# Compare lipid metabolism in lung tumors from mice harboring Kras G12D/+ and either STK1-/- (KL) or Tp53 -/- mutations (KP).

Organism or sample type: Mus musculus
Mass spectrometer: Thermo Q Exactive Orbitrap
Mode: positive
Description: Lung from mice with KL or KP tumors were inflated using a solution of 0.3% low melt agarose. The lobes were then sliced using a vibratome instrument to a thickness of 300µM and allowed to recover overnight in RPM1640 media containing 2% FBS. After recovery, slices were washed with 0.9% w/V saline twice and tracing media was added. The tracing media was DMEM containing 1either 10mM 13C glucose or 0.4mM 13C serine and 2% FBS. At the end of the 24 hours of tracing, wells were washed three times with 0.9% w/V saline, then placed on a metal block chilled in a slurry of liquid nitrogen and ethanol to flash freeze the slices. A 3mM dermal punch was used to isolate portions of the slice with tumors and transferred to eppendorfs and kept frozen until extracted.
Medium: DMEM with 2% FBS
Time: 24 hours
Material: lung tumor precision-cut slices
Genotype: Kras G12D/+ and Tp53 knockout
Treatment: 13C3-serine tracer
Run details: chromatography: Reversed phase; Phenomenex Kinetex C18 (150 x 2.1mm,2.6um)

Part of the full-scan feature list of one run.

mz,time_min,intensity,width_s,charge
766.611,12.89,3.7e6,8,1
1565.234,12.89,2.1e6,6,1
1584.190,12.89,1.8e6,4,1
803.681,12.89,1.3e6,7,-
860.613,12.89,1.2e6,15,1
628.603,12.89,1.1e6,7,-
819.570,12.89,1.1e6,4,-
759.714,12.89,6.5e5,11,-
1627.244,12.90,2.8e6,5,-
593.570,12.90,1.2e6,7,-
1587.208,12.90,8.1e5,5,-
1622.331,12.91,5.7e6,4,1
1557.232,12.91,5.4e6,6,1
716.559,12.91,5.0e6,7,1
1573.264,12.91,1.9e6,7,-
1649.296,12.91,1.8e6,7,1
758.605,12.91,1.7e6,7,1
1607.247,12.91,1.6e6,4,1
1523.182,12.91,9.5e5,6,-
629.606,12.91,7.8e5,4,-
732.579,12.91,7.0e5,5,-
708.556,12.92,3.1e6,10,1
650.608,12.92,7.9e5,5,-
1137.807,12.92,7.9e5,7,-
1575.271,12.92,7.2e5,3,-
802.677,12.92,1.6e6,7,-
818.567,12.92,1.3e6,6,-
849.626,12.92,1.0e6,8,-
810.747,12.92,6.9e5,5,-
946.719,12.93,2.4e6,7,1
1591.251,12.93,6.8e5,3,-
1602.236,12.93,6.4e5,20,-
757.708,12.95,3.4e6,10,-
1340.887,12.95,3.0e6,9,-
640.603,12.95,2.6e6,13,1
889.700,12.95,1.4e6,11,-
552.498,12.95,1.1e6,7,-
590.484,12.95,9.1e5,6,-
526.519,12.95,8.8e5,4,-
820.738,12.95,6.4e5,7,-
863.636,12.96,1.7e6,6,-
782.597,12.96,1.2e6,6,-
806.569,12.96,1.1e6,13,-
800.643,12.96,8.1e5,9,-
972.735,12.97,6.5e6,5,1
612.592,12.97,1.3e6,7,-
761.625,12.97,1.1e6,9,-
834.705,12.97,1.1e6,6,-
1136.803,12.97,1.0e6,6,-
953.790,12.97,9.0e5,11,-
622.540,12.97,8.2e5,8,-
618.582,12.98,4.6e6,7,1
600.571,12.98,4.6e6,5,-
1339.883,12.98,4.1e6,8,-
589.480,12.98,2.0e6,5,-
758.711,12.98,1.6e6,13,-
1341.890,12.98,1.5e6,8,-
932.810,12.98,1.1e6,17,-
890.704,12.98,9.2e5,10,-
1626.297,12.98,8.6e5,8,-
954.723,12.98,8.2e5,6,-
696.614,12.99,3.5e6,6,1
862.632,12.99,2.6e6,8,-
846.621,12.99,2.5e6,24,1
567.498,12.99,2.4e6,6,1
666.639,12.99,2.1e6,5,1
826.632,12.99,1.8e6,8,1
512.197,12.99,6.4e5,4,-
833.701,12.99,4.3e6,6,-
551.494,12.99,3.1e6,6,-
976.806,12.99,2.7e6,16,1
760.621,12.99,2.7e6,7,-
927.732,12.99,2.1e6,13,-
930.742,12.99,1.9e6,13,1
678.603,12.99,1.5e6,7,1
965.802,12.99,1.1e6,12,-
645.558,12.99,9.7e5,13,-
810.656,12.99,6.9e5,7,-
743.578,12.99,6.8e5,13,-
882.796,12.99,6.5e5,11,-
917.054,12.99,6.2e5,4,-
623.503,13.00,3.9e6,6,1
663.496,13.00,3.4e6,5,-
601.575,13.00,2.0e6,5,-
873.641,13.00,1.7e6,25,-
958.861,13.00,1.5e6,21,-
520.472,13.00,1.4e6,7,1
809.743,13.00,1.1e6,12,-
642.604,13.00,6.8e5,7,-
943.706,13.00,6.4e5,12,-
791.696,13.01,2.0e6,19,1
602.513,13.01,1.0e6,11,-
1361.865,13.01,6.3e5,6,-
926.729,13.02,5.8e6,14,-
945.713,13.02,1.5e6,12,-
616.530,13.02,1.4e6,5,1
979.754,13.02,1.0e6,9,-
853.677,13.02,7.0e5,5,-
914.664,13.03,2.5e6,6,-
872.638,13.03,2.4e6,25,-
664.499,13.03,1.7e6,6,-
580.566,13.03,1.6e6,5,-
793.570,13.03,1.6e6,22,-
976.745,13.03,1.2e6,10,-
875.711,13.03,8.6e5,16,-
866.714,13.03,6.8e5,6,-
703.575,13.04,1.3e6,18,-
932.846,13.04,1.3e6,12,1
931.807,13.04,1.0e6,12,-
962.792,13.04,9.2e5,13,1
836.615,13.05,3.9e6,11,1
562.556,13.05,2.1e6,6,-
563.559,13.05,1.3e6,4,-
846.600,13.05,1.2e6,5,1
810.637,13.05,9.4e5,15,-
788.544,13.05,8.9e5,12,-
804.626,13.05,7.1e5,5,-
954.794,13.05,6.8e5,13,-
966.806,13.05,6.7e5,13,-
839.554,13.05,6.7e5,3,-
517.447,13.05,6.6e5,3,-
874.645,13.05,6.4e5,10,-
848.653,13.06,2.6e6,12,-
941.699,13.06,2.4e6,14,1
944.709,13.06,2.1e6,15,-
984.895,13.06,1.4e6,20,-
1028.864,13.06,8.4e5,19,1
792.590,13.06,8.0e5,18,-
581.570,13.06,7.4e5,5,-
888.648,13.06,3.0e6,8,1
978.751,13.06,1.3e6,15,-
978.848,13.06,8.9e5,28,-
531.462,13.07,9.5e5,46,-
590.551,13.07,6.3e5,4,-
1005.868,13.07,6.2e5,9,-
758.222,13.08,6.2e6,5,1
804.591,13.09,2.2e6,5,-
865.711,13.09,1.1e6,23,-
796.739,13.09,8.7e5,18,-
799.749,13.09,8.0e5,14,-
840.693,13.09,6.4e5,7,-
849.656,13.10,1.3e6,14,-
902.759,13.10,9.4e5,14,-
689.644,13.10,7.3e5,6,-
798.638,13.11,6.5e6,12,1
756.591,13.11,6.4e6,7,1
975.741,13.11,1.4e6,15,-
655.469,13.11,1.2e6,4,1
792.567,13.11,1.1e6,19,-
859.667,13.11,1.1e6,6,-
782.651,13.11,7.7e5,5,-
592.530,13.11,7.7e5,4,-
790.693,13.12,3.8e6,16,-
957.858,13.12,2.6e6,23,-
769.593,13.12,1.4e6,14,-
813.547,13.12,1.3e6,24,-
674.595,13.12,1.0e6,10,-
934.786,13.12,8.1e5,19,-
829.679,13.12,7.2e5,10,1
747.644,13.12,7.1e5,6,-
789.547,13.12,6.7e5,11,-
518.369,13.12,6.5e5,24,-
810.682,13.13,3.6e6,6,-
764.676,13.13,9.0e5,20,-
903.763,13.13,8.1e5,7,-
537.488,13.13,4.7e6,5,1
667.530,13.13,2.8e6,6,1
887.781,13.13,1.0e6,23,1
798.602,13.14,3.7e6,10,1
572.525,13.14,1.8e6,6,1
884.771,13.14,1.3e6,20,-
756.552,13.14,9.5e5,21,-
627.535,13.14,8.9e5,14,-
853.651,13.14,8.0e5,13,-
948.736,13.14,7.3e5,7,-
886.631,13.14,6.6e5,6,1
666.580,13.15,6.1e6,5,1
954.848,13.15,6.0e6,21,1
823.640,13.15,3.9e6,12,-
689.512,13.15,2.5e6,6,1
782.596,13.15,2.2e6,4,-
695.574,13.15,2.0e6,15,-
649.519,13.15,1.9e6,5,1
821.651,13.15,1.5e6,13,-
852.744,13.15,1.3e6,14,-
860.804,13.15,1.1e6,22,-
703.646,13.15,8.9e5,7,-
950.742,13.15,8.0e5,3,-
608.577,13.15,6.2e5,3,-
857.711,13.16,2.4e6,5,1
812.543,13.16,1.9e6,26,-
631.470,13.16,1.8e6,5,1
985.899,13.16,1.0e6,24,-
706.576,13.17,2.6e6,6,1
1122.774,13.17,1.4e6,5,1
854.707,13.17,7.9e5,4,-
815.554,13.18,1.0e6,20,-
960.870,13.18,6.8e5,4,-
792.553,13.18,6.4e5,5,-
791.563,13.19,4.1e6,27,-
